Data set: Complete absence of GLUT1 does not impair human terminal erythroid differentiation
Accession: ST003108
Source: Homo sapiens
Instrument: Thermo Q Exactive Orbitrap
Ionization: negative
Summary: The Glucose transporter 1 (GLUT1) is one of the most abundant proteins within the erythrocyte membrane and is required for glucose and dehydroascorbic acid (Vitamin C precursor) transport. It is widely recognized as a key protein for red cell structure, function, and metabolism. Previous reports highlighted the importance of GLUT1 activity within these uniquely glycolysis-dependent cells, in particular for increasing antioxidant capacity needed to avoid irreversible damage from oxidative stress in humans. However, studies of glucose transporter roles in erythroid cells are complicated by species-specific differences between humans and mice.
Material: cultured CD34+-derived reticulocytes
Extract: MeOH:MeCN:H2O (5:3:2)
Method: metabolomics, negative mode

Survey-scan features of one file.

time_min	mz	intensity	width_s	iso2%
1.00	131.034	1.4e3	5	-
1.01	328.867	4.6e3	22	-
1.01	190.036	4.3e3	11	-
1.01	188.938	4.3e3	24	-
1.01	174.001	2.0e3	8	-
1.01	154.995	1.8e3	3	-
1.01	241.062	1.3e3	6	-
1.03	256.959	3.8e3	16	-
1.03	215.032	1.4e3	2	-
1.03	116.971	1.6e4	40	-
1.03	118.930	6.6e3	4	-
1.03	198.040	3.1e3	11	-
1.03	330.859	1.9e3	12	-
1.03	197.003	1.9e3	13	-
1.03	163.039	1.8e3	6	-
1.03	386.851	1.6e3	4	-
1.04	354.904	3.1e3	20	-
1.04	330.942	2.6e3	14	-
1.04	125.034	2.2e3	11	-
1.04	276.853	2.1e3	19	-
1.04	198.970	1.9e3	15	-
1.04	284.898	1.6e3	4	-
1.05	220.944	7.0e3	38	-
1.05	116.958	6.1e3	24	-
1.05	118.925	3.9e3	17	-
1.05	135.920	2.2e3	29	-
1.05	246.898	2.0e3	6	-
1.05	175.958	1.6e3	7	-
1.05	266.884	1.5e3	7	-
1.06	117.927	2.3e4	4	-
1.06	204.912	1.2e4	32	-
1.06	226.965	4.2e3	14	-
1.06	302.890	3.5e3	21	-
1.06	90.934	3.5e3	13	-
1.06	242.943	3.2e3	28	-
1.06	241.217	2.1e3	11	-
1.06	236.918	1.8e3	7	-
1.06	508.122	1.6e3	4	-
1.06	222.885	1.4e3	4	-
1.06	144.974	1.4e3	10	-
1.06	112.039	1.2e3	3	-
1.07	246.981	2.6e3	29	-
1.07	262.955	2.5e3	30	-
1.07	90.008	2.3e3	9	-
1.07	378.865	2.1e3	13	-
1.07	342.825	1.9e3	17	-
1.08	394.839	2.8e3	23	-
1.08	449.043	2.1e3	6	-
1.08	113.034	1.7e3	3	-
1.09	463.113	1.8e3	9	-
1.09	155.001	1.6e3	4	-
1.09	264.869	1.8e3	11	-
1.11	135.893	6.0e3	4	-
1.11	342.883	2.3e3	29	-
1.11	182.909	2.1e3	10	-
1.11	72.968	1.9e3	37	-
1.11	368.836	1.8e3	11	-
1.11	171.065	1.8e3	3	-
1.11	211.039	1.5e3	9	-
1.11	89.924	1.5e3	4	-
1.11	260.872	1.3e3	4	-
1.12	94.979	3.6e4	12	-
1.12	115.919	2.4e4	7	-
1.12	146.960	2.0e4	14	-
1.12	220.887	8.3e3	29	-
1.12	134.972	5.5e3	9	-
1.12	176.983	5.0e3	23	-
1.12	162.933	2.3e3	9	-
1.12	91.029	2.0e3	4	-
1.12	246.921	1.8e3	6	-
1.12	162.939	1.5e3	12	-
1.12	281.107	1.2e3	4	-
1.13	114.933	1.2e4	19	-
1.13	244.905	8.2e3	35	-
1.13	99.924	7.5e3	17	-
1.13	204.970	7.3e3	43	-
1.13	118.929	5.1e3	4	-
1.13	262.872	4.1e3	22	-
1.13	200.923	3.7e3	10	-
1.13	190.928	3.4e3	3	-
1.13	116.919	3.2e3	11	-
1.13	176.935	2.6e3	21	-
1.13	194.882	1.6e3	6	-
1.13	212.986	1.6e3	8	-
1.13	290.924	1.6e3	3	-
1.13	213.055	1.3e3	8	-
1.13	286.890	1.2e3	4	-
1.14	326.851	3.7e3	23	-
1.14	410.813	1.9e3	7	-
1.14	228.030	1.6e3	4	-
1.14	186.063	1.4e3	4	-
1.14	127.075	1.4e3	6	-
1.15	260.879	6.3e3	32	-
1.15	154.883	1.7e3	27	-
1.15	130.086	1.4e3	6	-
1.15	163.060	1.2e3	5	-
1.15	260.848	2.7e3	20	-
1.16	382.818	1.7e3	7	-
1.16	141.018	1.3e3	7	-
1.16	582.140	1.3e3	7	-
1.17	96.975	1.6e3	36	-
1.17	508.122	1.4e3	3	-
1.18	115.919	3.2e4	6	-
1.18	118.925	5.0e3	4	-
1.18	232.059	2.8e3	11	-
1.18	74.991	1.8e3	5	-
1.18	144.110	1.7e3	14	-
1.18	181.008	1.6e3	7	-
1.18	445.085	1.5e3	11	-
1.18	115.002	1.5e3	15	-
1.18	142.995	1.4e3	6	-
1.18	144.073	1.2e3	4	-
1.19	164.071	1.8e4	13	-
1.19	366.844	2.6e3	25	-
1.19	220.918	1.6e3	11	-
1.19	161.034	1.5e3	19	-
1.20	146.960	1.9e4	14	-
1.20	261.088	6.9e3	14	-
1.20	276.822	1.7e3	4	-
1.20	208.926	1.6e3	7	-
1.20	145.031	1.3e3	6	-
1.20	155.001	1.2e3	8	-
1.20	178.933	8.7e3	37	-
1.20	162.933	3.0e3	8	-
1.20	326.909	2.6e3	39	-
1.20	172.928	2.3e3	13	-
1.20	236.918	1.8e3	14	-
1.20	246.898	1.6e3	8	-
1.20	85.003	1.6e3	30	-
1.20	191.107	1.2e3	6	-
1.21	180.951	2.1e3	20	-
1.21	449.043	1.9e3	12	-
1.22	125.023	1.6e3	7	-
1.22	218.959	1.2e3	7	-
1.23	134.972	5.3e3	11	-
1.23	132.922	3.9e3	23	-
1.23	183.102	2.2e3	15	-
1.23	597.099	2.1e3	24	-
1.23	184.048	2.0e3	31	-
1.23	159.938	1.8e3	9	-
1.23	240.945	1.5e3	6	-
1.24	310.878	3.7e3	28	-
1.24	177.985	2.3e3	5	-
1.24	731.176	2.1e3	11	-
1.24	667.141	2.0e3	15	-
1.24	147.019	1.7e3	5	-
1.24	236.887	1.4e3	9	-
1.24	167.070	1.2e3	5	-
1.25	132.980	4.7e3	14	-
1.25	80.915	4.5e3	9	-
1.25	803.106	1.8e3	15	-
1.25	182.988	1.5e3	4	-
1.25	199.097	1.2e3	4	-
1.26	307.112	1.9e3	3	-
1.26	224.032	1.8e3	10	-
1.26	368.836	1.7e3	4	-
1.26	804.106	1.7e3	16	-
1.26	162.939	1.7e3	4	-
1.26	198.970	1.6e3	6	-
1.26	113.034	1.6e3	15	-
1.26	140.985	1.4e3	4	-
1.26	216.017	1.3e3	3	-
1.26	228.931	6.1e3	27	-
1.26	68.013	5.5e3	27	-
1.26	118.929	3.8e3	8	-
1.26	581.140	2.2e3	30	-
1.26	299.044	1.6e3	5	-
1.26	141.070	1.4e3	3	-
1.26	527.970	1.4e3	12	-
1.26	144.974	1.3e3	5	-
1.27	78.917	4.2e3	5	-
1.28	216.054	1.5e3	5	-
1.28	304.964	1.4e3	3	-
1.28	102.932	1.4e3	6	-
1.28	254.874	1.3e3	4	-
1.29	314.078	6.1e3	56	-
1.29	238.870	3.7e3	19	-
1.29	178.972	2.5e3	38	-
1.29	132.944	2.1e3	10	-
1.29	220.918	1.7e3	16	-
1.29	284.267	1.7e3	6	-
1.29	228.030	1.3e3	5	-
1.29	156.954	1.3e3	3	-
1.29	144.073	1.2e3	5	-
1.29	342.825	1.2e3	7	-
1.30	640.128	2.6e3	15	-
1.30	178.887	1.9e3	23	-
1.30	261.025	1.6e3	7	-
1.30	186.953	1.2e3	3	-
1.32	125.034	1.8e3	12	-
1.32	264.869	1.2e3	4	-
1.32	242.872	2.1e3	20	-
1.32	463.113	2.0e3	10	-
1.32	214.939	1.5e3	12	-
1.33	178.902	3.1e3	27	-
1.33	122.966	2.9e3	43	-
1.33	270.942	2.2e3	23	-
1.33	182.988	1.3e3	5	-
1.33	178.858	1.3e3	5	-
1.34	132.980	4.5e3	7	-
1.34	136.931	2.5e3	39	-
1.34	181.008	1.9e3	24	-
1.34	684.173	1.9e3	23	-
1.34	240.945	1.6e3	9	-
1.34	671.099	1.6e3	15	-
1.34	280.843	1.6e3	10	-
1.34	191.107	1.6e3	4	-
1.34	213.055	1.5e3	11	-
1.34	284.898	1.4e3	5	-
1.34	227.165	1.2e3	6	-
1.34	198.891	1.2e3	8	-
1.35	306.076	1.5e3	4	-
1.35	351.203	1.4e3	23	-
1.35	230.045	1.2e3	11	-
1.36	236.887	2.0e3	19	-
1.36	155.001	1.8e3	12	-
1.37	160.892	1.2e4	52	-
1.37	162.959	1.1e4	47	-
1.37	182.967	1.8e3	7	-
1.37	222.915	1.6e3	8	-
1.37	210.958	1.4e3	5	-
1.38	194.981	1.2e3	7	-
1.38	186.953	1.5e3	3	-
1.38	198.970	1.4e3	6	-
1.38	186.113	1.4e3	3	-
1.39	137.023	4.1e4	11	-
1.39	114.933	1.3e4	17	-
1.39	234.872	2.9e3	34	-
1.39	102.947	2.0e3	9	-
1.39	230.947	1.6e3	16	-
1.39	165.018	1.5e3	8	-
1.39	162.939	1.2e3	4	-
1.39	163.060	1.1e3	5	-
1.40	118.925	4.8e3	16	-
1.40	120.895	2.1e3	17	-
1.40	94.028	2.0e3	21	-
1.40	240.910	1.4e3	4	-
1.40	354.904	1.3e3	11	-
1.41	93.033	3.0e3	7	-
1.41	123.055	1.5e3	15	-
1.41	134.959	1.3e3	7	-
1.41	150.909	1.2e3	4	-
1.42	162.892	1.5e4	53	-
1.42	190.887	1.9e3	8	-
1.42	131.034	1.8e3	9	-
1.42	184.949	1.6e3	25	-
1.42	216.054	1.3e3	6	-
1.42	189.030	1.2e3	5	-
1.43	304.964	1.8e3	13	-
1.43	278.903	1.8e3	16	-
1.43	747.136	1.3e3	11	-
1.44	212.849	2.1e3	4	-
1.44	671.099	1.6e3	10	-
1.44	134.023	1.4e3	11	-
1.44	227.002	1.4e3	5	-
1.44	159.981	1.3e3	4	-
1.44	145.031	1.3e3	3	-
1.44	340.888	1.2e3	6	-
1.44	178.858	1.2e3	4	-
1.45	338.988	1.2e3	6	-
1.45	803.196	1.2e3	7	-
1.45	98.970	1.2e3	5	-
1.46	108.922	1.5e3	12	-
1.46	186.063	1.5e3	17	-
1.46	83.049	1.5e3	11	-
1.46	177.859	1.4e3	3	-
1.46	174.946	1.4e3	7	-
1.46	144.073	1.3e3	5	-
1.46	201.112	1.2e3	8	-
1.47	134.972	5.7e3	15	-
1.47	118.898	5.1e3	4	-
1.47	90.970	4.6e3	24	-
1.47	137.890	4.0e3	27	-
1.47	74.992	3.3e3	26	-
1.47	96.976	2.4e3	6	-
1.47	115.002	1.8e3	5	-
1.47	199.097	1.4e3	4	-
1.47	241.062	1.2e3	9	-
1.48	183.102	1.7e3	6	-
1.48	125.023	1.5e3	9	-
1.48	214.939	1.4e3	3	-
1.49	377.004	1.8e3	39	-
1.49	236.870	1.7e3	13	-
1.49	156.942	1.6e3	6	-
1.49	366.844	1.5e3	6	-
1.49	144.953	1.4e3	5	-
1.49	147.027	1.2e3	5	-
1.49	237.871	3.4e3	22	-
1.49	192.066	3.0e3	6	-
1.49	138.889	1.8e3	12	-
1.49	152.970	1.6e3	7	-
1.49	163.060	1.4e3	6	-
1.49	154.061	1.4e3	7	-
1.49	161.912	1.1e3	5	-
1.50	146.996	2.3e3	18	-
1.50	142.995	1.4e3	5	-
1.50	324.914	1.4e3	5	-
1.50	144.065	1.3e3	8	-
1.50	145.031	1.3e3	3	-
1.50	114.055	1.1e3	6	-
1.51	136.890	3.6e4	29	-
1.51	115.919	2.9e4	17	-
1.51	135.893	1.3e4	28	-
1.51	132.980	5.2e3	4	-
1.51	242.872	2.1e3	10	-
1.51	316.890	1.9e3	10	-
1.51	224.938	1.7e3	10	-
1.51	238.954	1.6e3	5	-
1.51	817.157	1.6e3	8	-
1.51	88.002	1.3e3	4	-
1.51	110.034	1.2e3	5	-
1.52	76.968	6.0e3	37	-
1.52	144.110	1.4e3	7	-
1.52	140.034	1.3e3	7	-
1.53	190.887	1.1e3	5	-
1.54	95.979	2.7e3	26	-
1.54	246.898	2.0e3	10	-
1.54	212.986	1.7e3	6	-
1.54	168.910	1.6e3	15	-
1.54	126.055	1.4e3	11	-
1.54	196.894	1.3e3	5	-
1.55	180.965	2.5e3	27	-
1.55	117.003	4.5e3	25	-
1.56	159.014	5.8e3	30	-
1.56	132.899	5.5e3	26	-
1.56	208.061	2.6e3	6	-
1.56	305.079	1.7e3	7	-
1.56	445.085	1.7e3	12	-
1.56	120.953	1.6e3	24	-
1.56	227.165	1.6e3	8	-
1.56	214.939	1.4e3	3	-
1.56	272.861	1.4e3	5	-
1.57	656.159	1.5e3	14	-
1.57	192.957	1.4e3	13	-
1.57	74.989	1.3e3	22	-
1.58	114.987	4.2e3	8	-
1.58	125.034	1.8e3	16	-
1.58	296.919	1.5e3	19	-
1.58	174.860	1.2e3	6	-
1.59	202.987	1.9e4	55	-
1.59	150.888	1.2e4	21	-
1.59	132.980	6.4e3	7	-
1.59	72.007	4.4e3	55	-
1.59	152.885	3.4e3	11	-
1.59	145.999	2.4e3	9	-
1.59	192.964	2.2e3	19	-
1.59	210.921	2.2e3	17	-
1.59	238.094	2.1e3	9	-
1.59	155.001	2.0e3	6	-
1.59	213.055	2.0e3	14	-
1.59	210.958	2.0e3	9	-
1.59	161.034	1.7e3	10	-
1.59	172.022	1.7e3	14	-
1.59	261.088	1.5e3	9	-
1.59	270.975	1.5e3	5	-
1.59	194.981	1.3e3	5	-
1.59	97.028	1.3e3	7	-
1.60	143.990	3.8e3	37	-
1.60	244.874	2.2e3	6	-
1.60	220.913	2.1e3	37	-
1.60	179.055	1.9e3	5	-
1.60	108.900	1.7e3	6	-
1.60	284.268	1.6e3	6	-
1.60	180.957	1.5e3	19	-
1.60	198.892	1.4e3	4	-
1.60	672.099	1.3e3	8	-
1.60	163.022	1.2e3	7	-
1.61	143.914	5.3e3	9	-
1.61	232.975	2.3e3	9	-
1.61	178.948	1.9e3	8	-
1.61	163.060	1.3e3	6	-
1.61	144.998	1.6e4	28	-
1.61	160.953	7.3e3	10	-
1.61	234.975	6.6e3	14	-
1.61	204.943	5.7e3	10	-
1.61	106.927	4.8e3	15	-
1.61	218.959	4.1e3	6	-
1.61	176.969	2.7e3	7	-
1.61	236.971	2.5e3	23	-
1.61	116.963	2.1e3	5	-
1.61	212.916	2.0e3	15	-
1.61	72.991	1.9e3	20	-
1.61	96.008	1.9e3	14	-
1.61	731.177	1.8e3	9	-
1.61	236.992	1.7e3	20	-
1.61	354.903	1.7e3	4	-
1.61	198.896	1.7e3	6	-
1.61	156.954	1.5e3	6	-
1.61	163.003	1.5e3	4	-
1.61	582.141	1.3e3	4	-
1.61	212.849	1.2e3	5	-
1.62	84.989	2.9e4	8	-
1.62	146.960	2.4e4	22	-
1.62	160.938	1.8e4	16	-
1.62	146.937	9.3e3	4	-
1.62	217.002	5.0e3	34	-
1.62	132.922	4.6e3	9	-
1.62	189.006	3.7e3	17	-
1.62	84.027	3.4e3	10	-
1.62	111.007	3.2e3	8	-
